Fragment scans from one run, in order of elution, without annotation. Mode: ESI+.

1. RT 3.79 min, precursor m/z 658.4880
mz,intensity
133.066,3
177.091,28
459.253,3
459.278,2
656.398,2
658.484,100

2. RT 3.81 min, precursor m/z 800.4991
mz,intensity
59.062,5
184.067,5
217.022,7
411.048,2
588.099,6
606.071,4
740.239,8
765.413,18
783.418,6
800.490,100

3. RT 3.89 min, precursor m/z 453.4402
mz,intensity
59.062,41
89.061,15
133.084,22
217.021,26
239.148,50
240.152,47
259.064,100
333.136,24
393.254,31
395.249,13
410.419,13
435.338,24
436.363,31
453.438,57

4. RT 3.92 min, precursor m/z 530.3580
mz,intensity
116.967,13
195.036,100
530.350,10

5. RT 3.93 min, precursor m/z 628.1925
mz,intensity
207.034,4
223.064,22
241.074,4
266.999,17
281.051,23
285.009,6
297.080,6
341.020,22
355.070,81
371.099,100
429.090,16
445.115,37
593.170,5
628.202,39

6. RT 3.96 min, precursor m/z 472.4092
mz,intensity
59.063,34
196.045,4
217.021,4
263.911,5
411.963,11
412.281,9
412.298,6
413.254,5
413.269,4
414.273,4
437.349,7
454.400,5
455.356,6
472.411,100

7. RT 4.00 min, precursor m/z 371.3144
mz,intensity
59.063,100
101.061,13
111.043,15
116.968,56
129.054,50
147.065,16
195.035,85
250.998,12
259.189,16
266.999,15
268.953,11
312.325,18
329.006,25
354.339,24

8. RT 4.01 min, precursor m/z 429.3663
mz,intensity
59.063,81
193.061,20
195.043,19
235.069,20
308.974,18
317.089,22
324.996,43
329.028,18
345.933,27
370.960,22
371.052,100
383.319,19
412.386,20
429.367,85

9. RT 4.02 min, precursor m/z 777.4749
mz,intensity
179.104,10
217.162,8
219.176,49
470.216,17
524.281,19
630.316,7
647.368,7
648.324,21
648.342,9
655.176,7
704.382,24
715.182,7
742.466,23
777.484,100

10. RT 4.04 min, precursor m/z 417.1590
mz,intensity
152.879,40
180.979,87
236.985,100
252.898,26

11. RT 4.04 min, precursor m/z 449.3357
mz,intensity
59.063,83
266.930,6
389.064,7
389.256,9
389.264,3
449.336,100

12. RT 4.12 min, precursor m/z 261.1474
mz,intensity
98.976,100
99.984,28
140.002,20
140.980,23
141.005,12
141.042,12
149.026,19
158.994,31
160.000,18
160.036,38
177.042,14
201.026,11
201.036,20
219.056,15

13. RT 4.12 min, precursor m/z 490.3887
mz,intensity
83.091,3
100.113,61
100.135,4
149.020,9
149.027,3
204.980,9
223.132,4
237.084,6
318.104,7
321.997,4
455.335,3
473.160,12
490.384,100

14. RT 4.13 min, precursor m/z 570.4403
mz,intensity
133.064,5
133.080,2
177.092,59
371.205,11
371.227,4
510.235,1
553.419,3
570.437,100

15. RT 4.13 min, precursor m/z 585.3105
mz,intensity
116.967,10
134.978,3
195.035,100
585.313,16

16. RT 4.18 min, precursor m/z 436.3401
mz,intensity
149.022,64
167.030,20
249.208,35
278.207,39
294.199,14
314.986,13
315.995,16
350.059,10
375.923,15
390.333,16
391.281,31
391.301,12
419.308,24
436.337,100

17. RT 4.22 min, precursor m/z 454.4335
mz,intensity
59.062,17
89.060,6
141.089,6
149.021,8
413.263,100
454.436,34

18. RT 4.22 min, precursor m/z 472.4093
mz,intensity
59.062,100
95.097,4
351.935,16
412.273,27
413.257,80
457.285,9
472.403,71

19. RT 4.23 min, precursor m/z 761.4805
mz,intensity
179.106,5
203.140,2
219.174,94
688.388,4
744.456,11
761.481,100

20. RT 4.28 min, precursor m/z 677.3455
mz,intensity
59.063,12
364.966,3
487.290,1
573.279,1
592.272,2
595.230,1
615.214,5
617.172,13
617.244,5
617.292,1
633.184,1
633.254,1
675.180,2
677.341,100

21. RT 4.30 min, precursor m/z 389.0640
mz,intensity
116.969,26
134.978,5
195.036,100
371.053,20
389.067,8

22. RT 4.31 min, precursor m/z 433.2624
mz,intensity
161.133,3
195.039,24
217.017,7
221.003,3
223.049,16
238.994,5
239.006,25
239.085,11
303.008,8
312.960,12
375.003,14
377.090,18
433.258,100

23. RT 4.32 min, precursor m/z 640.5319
mz,intensity
89.064,2
117.087,3
133.084,4
177.109,1
195.029,2
221.134,3
535.447,2
623.297,4
623.507,34
623.527,17
640.528,100

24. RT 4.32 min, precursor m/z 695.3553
mz,intensity
59.062,11
531.022,1
575.261,4
580.537,11
695.350,100

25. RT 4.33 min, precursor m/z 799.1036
mz,intensity
184.073,8
217.017,49
393.044,7
411.044,100
587.069,3
605.051,4
605.075,30
799.102,24

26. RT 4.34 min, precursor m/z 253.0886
mz,intensity
59.063,43
88.938,3
114.952,3
116.968,75
134.978,6
152.990,3
195.036,100
253.091,10

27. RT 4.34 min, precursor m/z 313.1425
mz,intensity
65.042,3
91.056,82
118.087,6
119.090,4
121.026,4
149.022,100
149.032,13
205.089,27
295.153,10
313.140,25

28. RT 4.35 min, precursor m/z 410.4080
mz,intensity
71.089,6
115.076,17
149.022,99
150.024,7
167.032,7
167.050,13
168.072,3
261.153,11
279.162,14
322.312,49
393.224,32
393.371,5
393.391,11
410.412,100

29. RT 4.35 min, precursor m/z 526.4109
mz,intensity
89.060,5
133.065,13
177.092,100
221.140,3
327.179,27
327.199,44
509.390,7
509.406,7

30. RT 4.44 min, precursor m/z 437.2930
mz,intensity
195.031,8
243.082,7
256.964,34
274.974,21
314.983,30
316.990,5
333.005,25
333.024,8
374.979,9
377.265,100
395.283,12
437.290,13

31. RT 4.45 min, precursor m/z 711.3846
mz,intensity
59.060,2
59.063,3
517.476,9
605.243,7
638.302,7
653.339,10
709.083,3
711.376,100

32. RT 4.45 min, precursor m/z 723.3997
mz,intensity
59.063,7
59.074,1
117.090,2
173.150,2
175.135,2
286.156,4
393.051,1
411.051,1
523.358,1
575.298,1
663.088,2
663.248,1
714.546,5
723.396,100

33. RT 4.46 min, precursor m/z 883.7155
mz,intensity
117.091,3
175.131,10
233.174,6
291.217,7
349.249,6
599.437,100
866.688,37
883.712,77

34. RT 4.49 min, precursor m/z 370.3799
mz,intensity
59.062,100
60.086,5
123.112,4
191.177,7
310.089,5
312.309,5
312.329,32
317.329,7
335.281,13
335.331,7
353.195,6
353.242,18
353.338,37
370.382,91

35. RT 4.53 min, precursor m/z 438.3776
mz,intensity
89.063,14
98.975,8
100.116,26
125.092,17
133.084,9
149.023,10
177.120,8
239.150,100
376.282,31
378.289,54
396.304,12
403.272,16
421.352,71
438.384,84

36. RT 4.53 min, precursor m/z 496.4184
mz,intensity
374.272,3
376.286,38
394.298,12
436.308,100
454.319,4
496.413,2

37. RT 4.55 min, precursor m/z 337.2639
mz,intensity
59.063,78
98.973,9
177.166,25
201.046,20
216.951,54
277.023,46
279.085,100
279.100,54

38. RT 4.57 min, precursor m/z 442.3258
mz,intensity
104.994,10
105.009,11
360.317,100
442.327,27

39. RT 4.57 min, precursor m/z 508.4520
mz,intensity
89.062,7
133.083,16
151.099,4
171.146,10
177.110,7
195.038,10
196.039,5
239.149,28
314.345,6
323.099,9
435.218,5
491.424,93
491.453,23
508.450,100

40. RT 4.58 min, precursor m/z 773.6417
mz,intensity
376.287,10
394.304,3
436.309,100
454.319,4
773.642,47

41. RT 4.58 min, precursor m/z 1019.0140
mz,intensity
343.345,5
344.348,100
680.679,2
681.680,89
1019.019,17

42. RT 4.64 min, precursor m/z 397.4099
mz,intensity
59.063,100
60.065,15
97.101,3
150.033,2
216.942,3
256.966,8
274.976,4
338.340,13
380.222,3

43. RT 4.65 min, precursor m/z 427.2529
mz,intensity
164.916,2
164.984,11
176.991,2
179.000,23
180.978,9
194.996,11
197.011,2
247.064,9
261.075,3
262.999,3
263.054,3
265.069,2
279.091,2
427.248,100

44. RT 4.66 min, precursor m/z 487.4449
mz,intensity
59.063,100
195.036,3
232.982,5
250.988,5
293.135,3
296.933,4
367.286,6
414.270,6
427.004,26
427.249,38
445.023,9
469.371,7
470.298,3
487.439,83

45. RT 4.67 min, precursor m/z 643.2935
mz,intensity
119.087,6
120.090,2
239.237,2
373.064,2
385.294,4
386.295,4
449.032,2
487.335,4
488.342,4
506.350,9
582.950,2
625.408,8
626.411,29
643.289,100

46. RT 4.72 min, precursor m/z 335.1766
mz,intensity
57.071,4
197.130,5
200.119,3
205.038,4
213.133,3
215.143,10
223.050,13
227.079,4
243.175,20
271.205,39
277.134,8
279.115,30
283.143,13
335.177,100

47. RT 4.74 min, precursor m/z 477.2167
mz,intensity
159.080,4
193.041,3
213.161,5
215.142,13
223.051,19
243.172,5
271.205,19
279.112,31
297.124,3
305.033,19
335.175,61
361.095,41
417.158,100
477.210,3

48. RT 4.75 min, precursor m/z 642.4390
mz,intensity
456.130,3
457.133,3
511.192,3
512.192,10
513.195,11
568.256,7
569.256,11
624.322,8
625.319,100

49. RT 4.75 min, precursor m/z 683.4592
mz,intensity
336.181,2
454.124,3
455.123,3
509.183,4
510.186,10
511.190,12
566.246,6
567.249,14
621.314,5
622.307,18
623.313,100

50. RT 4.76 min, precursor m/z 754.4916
mz,intensity
134.118,10
417.157,12
510.196,11
512.482,5
565.256,18
621.308,40
621.350,4
622.327,6
668.323,5
674.575,13
694.354,19
737.249,100
737.354,6
754.494,15

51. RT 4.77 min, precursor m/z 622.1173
mz,intensity
215.143,7
223.051,39
271.204,16
279.114,26
335.176,22
336.181,9
397.060,8
433.151,11
453.122,40
454.124,16
509.184,100
510.187,56
565.248,48
566.250,42

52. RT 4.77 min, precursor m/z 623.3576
mz,intensity
223.051,14
224.055,13
272.209,9
279.115,11
280.118,12
336.179,13
337.182,10
454.126,21
455.128,22
509.180,10
510.187,53
511.190,100
566.247,25
567.252,83

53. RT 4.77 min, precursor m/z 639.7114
mz,intensity
223.052,10
272.210,10
279.115,12
280.119,10
335.178,13
336.182,16
453.123,14
454.127,18
509.184,28
510.188,45
565.247,15
566.249,53
621.309,8
622.310,100

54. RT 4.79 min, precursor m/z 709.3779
mz,intensity
88.078,6
184.072,3
509.186,4
510.199,1
621.302,32
621.347,1
622.305,16
622.336,6
643.284,39
643.318,4
709.386,100

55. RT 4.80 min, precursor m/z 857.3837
mz,intensity
116.965,3
195.035,19
237.082,100
719.267,4
759.427,5
857.379,47

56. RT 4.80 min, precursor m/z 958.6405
mz,intensity
335.176,2
338.342,15
509.186,9
565.244,12
621.308,100
695.493,12
757.433,3
855.392,5
958.638,57

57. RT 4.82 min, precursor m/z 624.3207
mz,intensity
223.051,4
224.054,3
336.179,2
453.124,3
455.126,5
456.128,4
509.193,5
510.186,4
511.191,14
512.189,15
567.253,7
568.256,16
621.313,5
624.317,100

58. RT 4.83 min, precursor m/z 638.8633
mz,intensity
215.143,6
223.052,18
271.205,14
279.114,19
335.177,22
397.059,7
433.153,4
453.121,31
509.182,84
510.186,8
565.245,61
566.249,7
621.305,100
622.314,34

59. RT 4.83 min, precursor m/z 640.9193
mz,intensity
223.051,3
224.055,2
280.117,2
336.179,3
454.124,4
455.127,5
509.186,2
510.184,10
511.189,24
566.247,5
567.252,18
622.315,3
623.315,100
624.319,6

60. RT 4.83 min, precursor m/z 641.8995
mz,intensity
455.127,4
456.129,3
511.190,10
512.192,16
567.249,4
568.253,14
623.317,3
624.317,100
625.321,3

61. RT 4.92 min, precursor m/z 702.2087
mz,intensity
223.063,12
266.997,6
281.052,16
297.083,8
341.017,28
355.070,59
371.101,59
429.087,45
445.119,40
643.288,9
644.294,18
667.175,11
683.233,6
702.210,100

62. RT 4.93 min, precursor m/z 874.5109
mz,intensity
59.063,3
195.036,8
253.089,25
254.092,7
313.274,5
597.486,100
679.363,6
680.366,25
801.422,7
857.495,51

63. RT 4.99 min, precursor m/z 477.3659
mz,intensity
59.062,76
195.036,10
223.048,4
271.209,4
279.106,5
305.040,7
335.180,4
361.079,3
361.102,4
416.976,6
417.157,21
417.334,2
459.434,3
477.367,100

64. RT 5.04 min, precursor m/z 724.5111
mz,intensity
683.232,100
707.396,3
724.520,65

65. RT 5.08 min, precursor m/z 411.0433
mz,intensity
149.023,3
217.016,100
232.983,4
293.007,2

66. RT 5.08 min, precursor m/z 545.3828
mz,intensity
59.062,17
351.246,7
380.999,7
397.017,7
484.918,5
486.953,15
545.386,100

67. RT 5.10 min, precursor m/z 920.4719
mz,intensity
503.189,3
504.181,4
505.200,67
552.340,3
552.358,4
771.506,11
799.504,20
833.433,24
858.430,3
885.535,3
903.320,9
903.366,7
903.571,3
920.469,100

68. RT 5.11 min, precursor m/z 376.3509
mz,intensity
95.082,3
130.093,2
182.193,7
256.962,7
256.970,4
259.163,5
267.262,4
272.161,3
273.967,4
274.965,4
314.980,2
315.988,14
341.297,7
376.355,100

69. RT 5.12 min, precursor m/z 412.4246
mz,intensity
59.063,55
217.016,16
218.019,21
232.979,4
293.005,5
311.011,6
324.325,21
338.347,4
352.050,3
356.201,6
395.276,4
395.349,2
395.397,32
412.425,100

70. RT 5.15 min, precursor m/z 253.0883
mz,intensity
59.063,48
88.938,4
114.952,3
116.968,83
134.979,8
152.988,4
195.036,100
253.091,9

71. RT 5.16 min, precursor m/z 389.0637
mz,intensity
116.967,24
134.978,5
152.993,2
195.036,100
329.006,3
371.056,18
389.064,7

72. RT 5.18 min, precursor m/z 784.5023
mz,intensity
490.286,4
597.500,5
598.491,3
599.499,100
643.470,27
766.521,2
784.504,73

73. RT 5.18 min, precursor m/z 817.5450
mz,intensity
163.111,8
179.108,3
219.173,17
364.184,4
470.224,6
526.285,7
576.270,15
582.354,2
632.329,29
688.391,65
744.458,22
800.516,8
800.552,2
817.539,100

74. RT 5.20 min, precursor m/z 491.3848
mz,intensity
59.062,47
113.057,2
195.039,11
225.257,1
281.000,4
326.980,5
330.269,1
357.299,3
357.318,7
360.949,3
491.382,100

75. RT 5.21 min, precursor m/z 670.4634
mz,intensity
119.085,21
135.081,6
195.039,5
239.238,8
364.182,4
385.295,45
481.388,5
501.355,24
519.362,64
653.131,2
653.279,3
653.395,25
653.452,100
670.466,59

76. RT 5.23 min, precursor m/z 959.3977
mz,intensity
59.061,2
59.065,3
217.032,1
339.145,1
411.044,2
549.479,1
549.501,2
723.517,3
723.558,4
815.455,2
874.525,11
899.490,3
959.399,100

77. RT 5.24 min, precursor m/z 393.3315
mz,intensity
109.104,3
149.025,42
150.023,17
150.037,4
195.034,13
310.974,6
332.965,6
393.327,100

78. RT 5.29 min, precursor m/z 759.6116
mz,intensity
184.073,20
701.556,100
759.605,13

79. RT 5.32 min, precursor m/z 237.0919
mz,intensity
88.937,7
98.977,4
114.952,7
116.968,100
134.979,9
152.987,3
158.997,4
195.037,81

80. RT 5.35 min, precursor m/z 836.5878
mz,intensity
184.073,14
575.511,4
576.507,7
649.520,4
651.528,8
693.484,6
694.479,11
695.492,53
778.486,4
778.535,100
836.597,43

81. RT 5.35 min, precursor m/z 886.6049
mz,intensity
184.071,11
609.521,35
700.538,5
701.539,19
824.493,3
825.878,2
828.550,100
869.554,14
882.605,2

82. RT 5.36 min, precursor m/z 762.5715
mz,intensity
184.073,17
219.173,6
220.177,3
577.509,8
633.343,3
689.397,3
704.520,100
762.567,19

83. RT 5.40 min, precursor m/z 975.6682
mz,intensity
59.061,4
184.073,3
313.276,4
599.503,33
617.996,8
779.544,5
780.530,5
780.555,6
781.551,22
781.600,3
913.470,6
915.422,6
917.575,6
975.668,100

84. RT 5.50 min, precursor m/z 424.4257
mz,intensity
59.062,100
89.059,2
133.081,13
165.088,6
177.115,12
195.033,6
230.246,3
239.149,36
364.256,35
394.271,7
407.339,18
424.425,63

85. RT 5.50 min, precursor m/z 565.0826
mz,intensity
116.969,2
195.035,23
268.950,2
310.998,4
329.008,17
353.042,4
371.053,100
565.078,6

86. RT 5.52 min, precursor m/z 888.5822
mz,intensity
184.072,30
185.078,3
601.512,4
694.524,4
695.510,3
705.480,2
828.473,2
830.553,10
871.599,4
878.561,64
879.570,100
880.569,77
881.570,30
888.576,80

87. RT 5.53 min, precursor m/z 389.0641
mz,intensity
116.968,27
134.979,6
152.988,3
195.036,100
329.006,3
371.055,17
389.067,6

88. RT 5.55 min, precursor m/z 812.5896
mz,intensity
184.072,10
339.296,3
340.297,2
341.297,2
623.487,4
623.511,6
625.517,12
626.520,18
627.522,100
671.504,2
754.536,68
812.596,11

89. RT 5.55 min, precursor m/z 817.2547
mz,intensity
59.063,10
59.074,3
184.071,12
219.172,4
233.190,5
636.595,16
654.600,5
730.550,9
731.546,4
752.540,9
753.547,4
754.529,9
812.521,3
817.262,100

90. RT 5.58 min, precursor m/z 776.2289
mz,intensity
223.061,5
266.998,4
281.052,12
297.080,6
299.061,5
341.018,15
355.069,41
371.100,35
429.088,18
445.119,24
503.107,15
519.133,6
741.196,15
776.228,100

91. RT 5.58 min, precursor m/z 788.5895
mz,intensity
184.074,16
313.275,5
599.501,74
601.518,7
602.517,8
603.522,49
647.493,10
730.536,100
771.516,8

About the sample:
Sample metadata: method: positive ion mode; run type: pooled QC
Title: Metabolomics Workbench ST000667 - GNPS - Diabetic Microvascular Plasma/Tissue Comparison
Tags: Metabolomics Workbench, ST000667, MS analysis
